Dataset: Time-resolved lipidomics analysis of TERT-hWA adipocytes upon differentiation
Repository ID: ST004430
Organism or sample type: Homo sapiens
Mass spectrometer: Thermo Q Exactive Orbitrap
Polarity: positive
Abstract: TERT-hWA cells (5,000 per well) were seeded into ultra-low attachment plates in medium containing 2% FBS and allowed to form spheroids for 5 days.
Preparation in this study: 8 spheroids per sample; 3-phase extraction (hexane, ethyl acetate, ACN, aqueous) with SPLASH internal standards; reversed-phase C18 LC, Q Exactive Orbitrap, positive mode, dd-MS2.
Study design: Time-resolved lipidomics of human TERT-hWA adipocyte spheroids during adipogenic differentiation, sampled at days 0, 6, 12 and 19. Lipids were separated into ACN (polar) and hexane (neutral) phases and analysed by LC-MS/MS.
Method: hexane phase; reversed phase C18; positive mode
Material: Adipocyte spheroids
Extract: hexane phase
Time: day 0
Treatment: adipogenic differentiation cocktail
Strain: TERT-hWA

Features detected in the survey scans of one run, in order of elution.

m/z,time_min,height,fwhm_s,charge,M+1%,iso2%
303.2533,3.27,4.0e4,11,-,-,-
380.1989,3.27,2.8e4,94,-,-,-
352.3216,3.27,2.7e4,16,-,-,-
375.0668,3.27,2.7e4,121,-,-,-
406.2447,3.27,2.3e4,161,-,-,-
396.3115,3.27,2.3e4,11,-,-,-
456.3327,3.31,1.0e5,13,-,-,-
358.2956,3.31,1.0e5,16,-,-,-
422.3483,3.31,9.3e4,13,-,-,-
365.3461,3.31,8.5e4,19,-,-,-
432.2754,3.31,6.2e4,16,-,-,-
484.3654,3.31,3.7e4,11,-,-,-
451.3257,3.31,3.2e4,70,-,-,-
436.7976,3.31,2.6e4,118,-,-,-
688.7641,3.31,2.3e4,40,-,-,-
295.1522,3.31,2.0e4,54,-,-,-
287.1547,3.31,2.0e4,43,-,-,-
253.1802,3.36,1.2e5,32,-,-,-
294.8660,3.36,7.5e4,193,-,-,-
313.2373,3.36,6.7e4,19,-,-,-
341.2668,3.36,5.4e4,13,-,-,-
307.2630,3.36,3.0e4,11,-,-,-
298.2372,3.36,2.5e4,21,-,-,-
327.2300,3.36,2.2e4,29,-,-,-
317.8858,3.36,2.2e4,40,-,-,-
264.9287,3.36,2.0e4,22,-,-,-
432.3691,3.40,4.2e4,16,-,-,-
409.2930,3.40,4.1e4,11,-,-,-
356.3890,3.40,3.5e4,81,-,-,-
342.3371,3.40,3.2e4,129,-,-,-
334.3047,3.40,2.7e4,40,-,-,-
300.2783,3.40,2.6e4,83,-,-,-
331.2029,3.40,2.0e4,27,-,-,-
390.2856,3.45,1.2e5,13,-,-,-
450.3218,3.45,8.7e4,161,-,-,-
356.3164,3.45,4.5e4,27,-,-,-
576.8450,3.45,3.4e4,83,-,-,-
295.9569,3.45,3.1e4,121,-,-,-
442.8280,3.45,2.3e4,54,-,-,-
387.1556,3.45,2.1e4,35,-,-,-
418.3170,3.49,1.6e5,13,1,22,-
412.3063,3.49,9.5e4,13,-,-,-
390.3008,3.49,7.1e4,22,-,-,-
500.3955,3.49,6.5e4,11,-,-,-
356.3527,3.49,5.7e4,226,-,-,-
427.8471,3.49,2.4e4,83,-,-,-
448.3643,3.54,1.2e5,13,-,-,-
378.3220,3.54,1.1e5,16,-,-,-
371.1017,3.54,4.9e4,16,-,-,-
541.4512,3.54,4.2e4,100,-,-,-
254.2483,3.54,3.7e4,11,-,-,-
620.7764,3.54,2.7e4,92,-,-,-
261.2217,3.54,2.6e4,46,-,-,-
378.3368,3.54,2.6e4,32,-,-,-
375.8447,3.54,2.2e4,24,-,-,-
308.2073,3.54,2.1e4,54,-,-,-
429.2629,3.58,1.6e5,24,1,31,-
492.3330,3.58,1.6e5,11,-,-,-
446.3485,3.58,9.9e4,11,-,-,-
373.0699,3.58,3.5e4,161,-,-,-
297.2792,3.58,3.3e4,110,-,-,-
486.7980,3.58,3.1e4,118,-,-,-
385.1542,3.58,2.9e4,64,-,-,-
606.7879,3.58,2.5e4,78,-,-,-
252.0505,3.58,2.2e4,22,-,-,-
314.2327,3.58,2.1e4,40,-,-,-
342.8287,3.58,1.9e4,24,-,-,-
329.3611,3.63,4.0e4,110,-,-,-
388.3426,3.63,4.0e4,56,-,-,-
346.2956,3.63,3.9e4,21,-,-,-
416.3739,3.63,3.2e4,129,-,-,-
317.1155,3.63,2.6e4,35,-,-,-
401.4109,3.63,2.3e4,32,-,-,-
267.1207,3.63,2.1e4,72,-,-,-
349.2373,3.63,1.9e4,19,-,-,-
285.1311,3.63,1.8e4,38,-,-,-
333.3002,3.67,1.7e5,51,-,-,-
456.2305,3.67,1.1e5,81,1,28,-
411.1726,3.67,6.1e4,56,-,-,-
396.3114,3.67,4.3e4,13,-,-,-
355.2816,3.67,4.1e4,40,-,-,-
539.3201,3.67,4.0e4,13,-,-,-
536.8034,3.67,3.7e4,129,-,-,-
399.2509,3.67,2.6e4,70,-,-,-
294.1919,3.67,2.4e4,24,-,-,-
398.7527,3.67,2.0e4,29,-,-,-
375.1961,3.71,1.4e5,11,-,-,-
380.2799,3.71,1.2e5,24,-,-,-
335.2217,3.71,9.7e4,22,-,-,-
456.3691,3.71,9.1e4,11,-,-,-
368.2801,3.71,7.8e4,11,-,-,-
402.3584,3.71,4.6e4,62,-,-,-
357.2041,3.71,4.5e4,24,-,-,-
287.2369,3.71,3.6e4,11,-,-,-
430.3898,3.71,3.6e4,72,-,-,-
432.7989,3.71,2.9e4,166,-,-,-
283.2256,3.71,2.3e4,13,-,-,-
634.8025,3.71,2.2e4,24,-,-,-
629.3706,3.71,1.9e4,21,-,-,-
255.0590,3.76,1.7e5,129,-,-,-
